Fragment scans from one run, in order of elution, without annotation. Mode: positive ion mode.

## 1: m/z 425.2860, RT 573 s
131.0078[4]
146.0976[4]
147.0764[4]
179.0619[4]
185.0750[7]
195.1077[10]
215.1212[4]
222.1975[4]
224.1283[5]
241.1208[12]
269.1826[4]
279.0685[6]
298.1641[4]
301.1389[4]
308.1910[4]
324.3335[4]
423.2118[6]
425.2857[100]

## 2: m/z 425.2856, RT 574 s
109.1020[5]
161.0616[4]
162.0493[4]
178.1220[4]
185.0775[8]
193.0801[5]
195.1137[6]
223.1091[10]
224.1105[4]
229.1539[4]
241.1222[8]
272.0631[4]
294.0921[4]
378.1948[4]
379.0276[4]
382.1793[4]
423.2045[5]
425.2844[100]

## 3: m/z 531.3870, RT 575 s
121.0870[5]
127.0904[8]
200.0953[5]
225.1002[5]
229.1526[12]
241.0969[5]
242.1131[5]
245.0941[4]
251.1145[6]
255.0863[5]
259.1114[6]
281.1129[4]
287.1621[4]
312.1358[6]
489.2722[9]
528.2075[4]
529.3738[5]
531.3857[100]

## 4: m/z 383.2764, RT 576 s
112.0761[10]
126.0909[6]
130.0660[6]
180.1025[7]
196.0596[6]
206.0801[7]
206.1193[7]
222.0526[8]
225.1557[8]
234.1129[28]
263.0988[26]
264.1039[8]
279.1703[14]
291.1688[18]
336.2289[24]
337.2325[7]
381.2874[45]
383.2758[100]

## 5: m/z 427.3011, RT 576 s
120.0801[5]
171.0152[10]
174.0917[4]
200.0841[5]
213.1692[6]
224.1236[4]
237.1371[4]
243.1142[5]
270.1365[4]
311.0978[6]
317.1362[5]
324.3250[7]
325.3349[6]
408.2015[4]
409.1138[6]
425.2305[4]
425.2881[12]
427.3011[100]

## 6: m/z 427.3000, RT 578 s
130.0626[6]
147.1174[6]
155.0206[6]
156.0970[7]
162.0479[9]
171.0119[9]
184.0557[5]
193.1067[7]
199.0818[7]
227.0809[5]
231.0753[8]
232.0540[5]
235.0795[5]
306.0851[5]
324.3232[8]
348.1922[7]
425.2836[15]
427.3054[100]

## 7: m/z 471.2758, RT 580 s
155.1164[8]
167.1187[11]
185.1010[7]
195.1072[7]
196.0633[8]
199.1063[12]
213.1223[17]
220.1090[7]
223.1110[15]
223.1830[13]
269.1841[100]
299.1033[10]
312.1899[50]
313.1992[15]
326.0699[12]
326.2123[9]
327.0659[7]
358.2068[10]

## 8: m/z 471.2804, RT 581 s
110.0928[8]
120.0851[10]
132.1001[8]
139.0538[8]
144.0780[12]
167.1188[11]
184.0581[10]
195.1119[13]
208.1152[10]
213.1226[9]
223.1804[41]
255.1553[9]
269.1863[100]
270.1894[18]
297.1788[10]
312.1913[88]
326.2092[12]
350.0912[8]

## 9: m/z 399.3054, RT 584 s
164.9250[5]
169.0902[5]
186.0777[5]
194.0808[7]
198.1559[9]
207.1181[6]
245.0196[6]
280.0865[6]
291.1695[11]
292.1727[8]
293.1698[6]
336.2265[18]
343.2172[8]
353.2405[7]
397.1456[7]
397.2165[6]
397.2852[9]
399.3037[100]

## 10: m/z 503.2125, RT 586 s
130.0639[12]
146.0581[5]
159.0935[6]
183.0906[19]
184.0755[65]
185.0776[7]
188.0693[16]
209.0503[6]
210.2245[5]
211.0780[4]
229.0958[100]
230.0996[16]
231.1110[6]
237.0515[12]
255.1462[5]
257.0878[8]
461.2812[7]
501.3775[10]

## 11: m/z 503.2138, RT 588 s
130.0621[8]
141.0974[6]
183.0921[20]
184.0741[75]
185.0775[6]
188.0697[15]
209.0603[13]
210.0586[6]
210.2208[6]
229.0960[100]
230.0996[14]
237.0542[9]
257.0909[10]
265.1324[6]
311.1405[6]
461.2748[7]
485.3133[8]
501.3728[52]

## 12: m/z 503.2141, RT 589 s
130.0652[13]
157.0825[4]
159.0927[3]
170.0582[4]
183.0886[11]
184.0755[56]
185.0788[10]
188.0712[6]
209.0542[8]
229.0979[100]
230.0994[9]
231.1024[5]
237.0511[11]
255.1464[4]
257.0910[7]
413.2010[3]
485.3083[6]
501.3741[44]

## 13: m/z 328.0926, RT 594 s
113.0771[5]
120.0572[4]
140.0340[5]
141.0553[3]
147.0751[5]
153.1429[4]
162.0575[4]
167.0650[8]
168.0719[4]
185.0712[100]
186.0746[19]
195.0590[6]
199.0925[4]
213.0635[34]
237.0723[4]
282.1633[6]
284.0487[5]
326.0632[4]

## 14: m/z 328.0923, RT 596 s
95.0706[4]
120.0403[4]
144.0750[4]
167.0571[10]
185.0699[100]
186.0720[16]
195.0356[3]
213.0636[22]
234.0450[4]
244.1382[3]
268.1280[3]
282.0908[5]
282.1784[4]
283.1670[6]
284.1012[3]
326.0656[8]

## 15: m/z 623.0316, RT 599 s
125.9918[6]
289.9406[6]
291.9396[7]
309.9523[6]
331.9524[12]
351.9585[7]
373.9677[6]
393.9697[25]
413.9717[11]
415.9686[14]
455.9860[18]
457.9775[10]
475.9913[22]
477.9880[39]
540.0049[100]
541.0058[18]
558.0160[38]
623.0320[95]

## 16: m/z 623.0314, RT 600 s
269.9418[6]
331.9551[10]
351.9612[10]
352.9397[5]
353.9566[7]
393.9729[21]
395.9652[5]
413.9742[13]
415.9688[14]
455.9877[23]
457.9868[7]
475.9932[18]
477.9879[44]
478.9830[5]
540.0063[90]
541.0084[14]
558.0158[33]
623.0302[100]

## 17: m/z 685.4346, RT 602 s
116.0693[3]
197.1203[2]
215.1377[3]
217.1259[2]
229.1497[9]
230.1138[3]
230.1527[2]
231.1182[2]
238.0748[2]
243.1383[3]
255.1725[5]
274.1191[2]
281.1839[2]
309.1596[2]
361.1508[2]
362.1428[2]
384.2041[2]
685.4391[100]

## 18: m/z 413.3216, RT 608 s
118.0895[6]
119.0874[9]
144.0468[6]
183.1568[7]
188.0000[8]
191.0863[6]
210.1239[6]
224.0673[8]
235.0890[7]
236.0973[6]
285.0808[7]
297.0919[8]
302.0661[8]
325.1361[7]
365.2132[6]
373.1489[10]
411.2022[11]
413.3224[100]

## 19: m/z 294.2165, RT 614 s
125.0701[20]
130.0587[12]
134.0940[15]
137.0739[15]
155.0864[10]
166.0921[8]
168.0762[10]
176.0639[8]
193.1349[9]
201.0987[8]
216.0096[11]
219.1127[8]
221.1603[36]
247.1445[33]
249.1595[100]
250.1661[20]
292.2019[9]
294.2167[35]

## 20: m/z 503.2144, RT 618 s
130.0656[10]
146.0591[4]
156.0830[7]
183.0905[20]
184.0751[73]
185.0798[9]
185.1068[3]
188.0681[13]
194.0584[4]
199.1051[5]
211.0871[6]
229.0957[100]
230.1003[21]
237.0432[4]
255.1477[8]
257.0898[9]
311.1311[4]
501.3776[4]

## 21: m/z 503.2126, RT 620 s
146.0575[3]
159.0874[3]
168.0798[3]
183.0910[36]
184.0750[58]
185.0772[9]
185.1062[4]
188.0690[7]
199.1070[5]
211.0808[5]
229.0962[100]
229.1505[3]
230.0984[14]
255.1447[4]
257.0928[7]
265.1355[5]
461.2673[3]
501.3706[3]

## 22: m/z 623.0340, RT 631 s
289.9374[9]
290.9286[8]
331.9536[16]
351.9593[8]
352.9488[7]
393.9672[19]
395.9640[8]
413.9736[21]
415.9691[15]
455.9839[27]
457.9881[11]
475.9940[23]
477.9869[43]
478.9884[7]
540.0061[100]
541.0073[12]
558.0175[30]
623.0312[75]

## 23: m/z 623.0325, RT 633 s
287.9529[6]
289.9423[7]
290.9272[7]
331.9548[10]
351.9605[8]
353.9579[6]
393.9710[18]
413.9757[14]
415.9694[15]
455.9877[18]
457.9788[8]
475.9908[20]
477.9907[37]
540.0056[100]
541.0112[9]
558.0159[30]
559.0145[5]
623.0311[80]

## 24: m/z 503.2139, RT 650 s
130.0640[7]
146.0576[4]
156.0841[6]
159.0887[4]
177.0513[5]
183.0907[27]
184.0746[68]
185.0770[11]
188.0715[4]
199.1038[8]
211.0893[4]
229.0959[100]
230.1000[21]
255.1503[5]
257.0882[4]
283.1441[6]
328.1633[5]
437.1833[3]

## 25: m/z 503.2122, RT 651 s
130.0649[8]
146.0597[5]
159.0933[3]
168.0798[3]
176.0638[4]
183.0894[26]
184.0757[67]
185.0764[9]
186.0796[5]
188.0714[9]
229.0966[100]
230.0997[17]
257.0891[3]
265.1314[4]
283.1409[7]
311.1391[5]
328.1669[3]
501.3432[3]

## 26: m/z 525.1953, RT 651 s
152.0304[14]
170.0413[16]
176.0669[12]
184.0745[8]
251.0799[24]
269.1117[100]
295.0874[73]
305.1245[14]
306.1465[11]
323.1292[8]
352.1608[13]
353.1660[13]
411.1196[8]
452.1808[18]
463.1929[9]
481.2009[47]
482.2010[13]
525.2009[56]

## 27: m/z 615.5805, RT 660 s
101.0796[5]
182.1328[4]
199.9915[6]
203.0959[5]
203.1328[4]
210.0368[4]
215.0299[5]
233.0388[5]
301.1588[8]
340.1179[6]
344.0424[4]
377.1815[5]
425.1367[4]
456.1565[5]
470.1637[5]
503.1491[5]
559.5214[11]
615.5829[100]

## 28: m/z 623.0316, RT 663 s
287.9460[8]
289.9422[16]
311.9448[8]
329.9507[8]
331.9509[9]
333.9491[9]
351.9555[9]
393.9698[21]
415.9698[14]
435.9879[8]
455.9941[17]
475.9944[18]
477.9918[31]
539.9495[9]
540.0071[93]
541.0112[9]
558.0148[44]
623.0293[100]

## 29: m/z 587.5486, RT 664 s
120.0780[9]
152.1451[5]
176.0762[6]
213.0741[6]
241.0397[6]
253.1586[6]
264.0025[7]
313.0660[6]
315.0978[6]
329.1185[8]
372.1151[6]
384.1353[5]
387.0669[6]
392.1526[6]
411.2848[5]
444.0870[5]
458.1632[6]
587.5463[100]

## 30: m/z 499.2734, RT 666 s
104.0079[6]
160.9784[6]
183.0877[7]
184.0764[11]
188.0729[8]
195.1066[9]
229.0979[32]
257.0589[9]
282.0855[8]
305.1603[7]
307.0918[7]
311.1458[7]
319.0969[10]
351.1495[13]
352.1479[7]
361.2155[7]
438.1893[6]
499.2726[100]

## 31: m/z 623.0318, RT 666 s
123.9938[7]
245.9356[8]
287.9497[7]
290.0019[6]
292.9249[7]
331.9491[7]
351.9611[9]
393.9637[16]
411.9702[6]
413.9777[13]
415.9665[11]
455.9934[10]
475.9871[17]
477.9916[36]
540.0073[100]
541.0139[10]
558.0176[22]
623.0321[68]

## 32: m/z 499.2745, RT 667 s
160.0357[9]
174.0512[5]
175.0363[4]
183.0929[13]
184.0790[13]
188.0742[4]
199.1104[4]
225.1018[5]
229.0986[29]
251.1067[4]
275.1030[4]
282.0901[6]
299.0609[4]
319.0844[5]
351.1588[4]
358.1192[5]
410.1980[7]
499.2746[100]

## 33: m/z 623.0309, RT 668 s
125.9915[7]
291.9359[10]
324.1397[8]
329.9524[8]
331.9518[18]
351.9607[11]
393.9747[25]
413.9754[8]
415.9854[15]
455.9903[27]
457.9787[7]
475.9958[20]
477.9891[49]
479.0015[7]
540.0066[97]
541.0104[8]
558.0197[24]
623.0320[100]

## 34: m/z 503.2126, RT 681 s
130.0650[9]
131.0702[4]
136.0775[5]
146.0598[4]
148.0640[4]
156.0803[5]
160.0358[4]
183.0908[27]
184.0445[4]
184.0738[68]
185.0727[4]
188.0681[7]
229.0973[100]
230.0990[16]
257.0946[4]
279.0465[4]
437.1975[7]
501.2499[4]

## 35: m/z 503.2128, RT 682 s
130.0663[7]
131.0667[5]
144.0802[4]
159.0925[6]
180.0997[4]
183.0902[26]
184.0762[47]
185.0796[7]
186.0807[3]
188.0718[15]
229.0974[100]
229.1607[4]
230.1007[16]
255.1494[8]
284.0467[4]
368.1899[4]
392.1133[4]
501.1930[4]

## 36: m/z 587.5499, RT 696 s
121.0774[6]
156.0660[5]
235.1672[5]
253.1526[5]
258.0827[6]
285.1146[5]
342.0484[7]
381.1586[6]
386.1412[6]
403.1597[6]
422.1399[5]
429.2202[5]
474.1469[5]
542.2014[6]
545.2382[8]
584.2573[7]
585.3139[6]
587.5488[100]

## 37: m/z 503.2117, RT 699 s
130.0656[20]
131.0638[5]
155.0756[6]
183.0912[26]
184.0748[36]
185.0750[20]
188.0659[8]
196.0749[5]
229.0958[100]
229.1473[5]
230.1022[14]
231.1053[9]
249.0647[5]
256.1091[7]
265.1347[6]
330.1176[5]
437.1895[8]
437.2312[5]

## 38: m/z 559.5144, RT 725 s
109.0195[5]
299.1007[5]
307.1684[5]
322.1495[6]
435.1132[5]
557.2491[7]
559.5159[100]

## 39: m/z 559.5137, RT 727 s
98.0999[8]
110.0703[9]
175.0308[23]
193.0616[6]
220.0361[10]
263.1328[6]
265.0721[6]
271.9904[7]
287.0887[6]
301.1468[9]
315.1443[8]
329.0963[7]
334.1698[6]
401.1189[8]
425.3056[6]
557.1880[6]
557.2639[9]
559.5201[100]

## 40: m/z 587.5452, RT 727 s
162.0522[6]
175.0300[24]
229.0998[7]
238.1192[6]
273.1170[6]
313.0452[6]
317.0880[6]
321.0430[6]
381.1602[6]
411.0468[6]
415.1455[6]
472.1582[6]
568.1305[6]
587.5476[100]

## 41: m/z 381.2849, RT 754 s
112.0766[12]
126.0922[16]
148.0448[8]
175.0330[26]
180.1014[11]
181.1086[10]
206.1187[15]
234.1113[37]
235.1194[8]
237.1207[24]
279.1723[21]
291.1688[56]
292.1721[14]
322.2138[10]
336.1869[14]
336.2260[56]
337.2309[14]
381.2845[100]

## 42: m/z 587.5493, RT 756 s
147.0582[5]
174.0785[5]
175.0338[9]
176.0488[5]
221.0613[5]
246.0466[5]
273.0663[5]
278.1560[5]
279.1122[5]
283.1429[5]
296.1598[5]
334.0696[5]
346.0739[5]
463.0578[5]
519.2553[6]
540.0820[5]
587.5474[100]

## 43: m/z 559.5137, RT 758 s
174.0578[5]
197.0905[5]
217.0588[7]
283.1397[7]
299.0288[5]
326.1073[5]
351.0376[8]
370.1024[6]
370.1257[6]
372.1808[10]
375.2208[5]
384.0463[5]
404.1784[6]
444.1405[6]
447.2197[5]
557.2876[8]
559.5112[100]

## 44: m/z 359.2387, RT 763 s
175.0345[6]
229.0603[7]
247.0618[6]
294.0850[6]
312.0538[5]
357.1574[9]
359.2392[100]

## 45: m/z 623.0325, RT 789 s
247.9325[5]
289.9447[10]
291.9379[5]
329.9580[6]
331.9529[13]
351.9611[6]
373.9652[6]
393.9698[23]
413.9754[17]
415.9709[15]
455.9896[20]
457.9875[7]
475.9944[25]
477.9887[40]
540.0067[94]
541.0093[11]
558.0157[33]
623.0322[100]

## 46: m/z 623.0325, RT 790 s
289.9418[8]
329.9604[5]
331.9529[10]
351.9590[6]
373.9649[6]
393.9721[18]
413.9767[13]
415.9712[16]
455.9889[18]
457.9842[6]
475.9937[17]
477.9889[39]
478.9854[5]
540.0054[95]
541.0159[9]
558.0165[34]
559.0225[4]
623.0316[100]

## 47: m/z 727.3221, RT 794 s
183.1516[8]
186.1253[7]
203.1008[10]
212.1043[13]
217.0814[9]
227.1032[8]
229.1540[100]
230.1125[9]
244.1316[31]
245.1143[13]
285.1553[7]
286.1516[6]
288.1143[6]
309.1428[8]
440.2532[18]
494.1982[6]
520.2329[5]
581.3943[6]

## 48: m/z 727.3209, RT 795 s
183.1477[21]
184.1064[8]
204.0956[7]
212.1037[15]
215.1377[8]
217.0824[13]
229.1539[100]
230.1121[10]
230.1558[27]
231.1208[12]
234.1012[7]
244.1257[24]
245.1178[14]
274.0959[9]
428.2123[9]
440.2502[23]
514.1943[8]
614.1826[10]

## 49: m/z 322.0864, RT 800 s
152.0246[5]
152.0552[100]
152.1489[5]
153.0364[12]
153.0594[16]
155.9758[5]
158.0993[6]
167.1586[5]
200.9164[5]
208.0359[14]
234.1351[5]
245.0459[5]
254.1543[5]
262.9297[5]
277.1162[6]
283.0160[5]
317.1025[11]
319.0907[5]

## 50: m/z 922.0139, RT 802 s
129.1016[8]
138.0522[11]
148.0680[6]
155.0756[7]
204.0883[6]
227.1023[6]
244.1252[8]
245.1103[11]
253.1233[6]
274.0986[12]
292.1004[11]
319.1447[8]
342.1773[7]
412.1889[7]
440.2451[6]
810.4012[7]
913.1734[6]
922.0103[100]

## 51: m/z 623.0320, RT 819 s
287.9483[6]
289.9417[7]
291.9373[4]
331.9529[12]
351.9569[9]
353.9546[5]
393.9693[22]
413.9774[14]
415.9734[16]
455.9871[19]
457.9834[8]
475.9934[25]
477.9883[38]
478.9851[5]
540.0049[93]
541.0067[12]
558.0178[34]
623.0316[100]

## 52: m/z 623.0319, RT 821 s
287.9455[5]
289.9418[6]
331.9529[10]
351.9590[10]
353.9546[7]
373.9629[5]
393.9709[21]
413.9768[16]
415.9707[16]
455.9887[19]
457.9818[5]
475.9935[25]
477.9891[43]
478.9859[5]
540.0056[100]
541.0095[10]
558.0168[29]
623.0327[98]

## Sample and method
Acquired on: maXis
Sample: method: C18 reversed phase, ESI positive, maXis Q-TOF; medium: BHI liquid medium; run type: medium control
Dataset: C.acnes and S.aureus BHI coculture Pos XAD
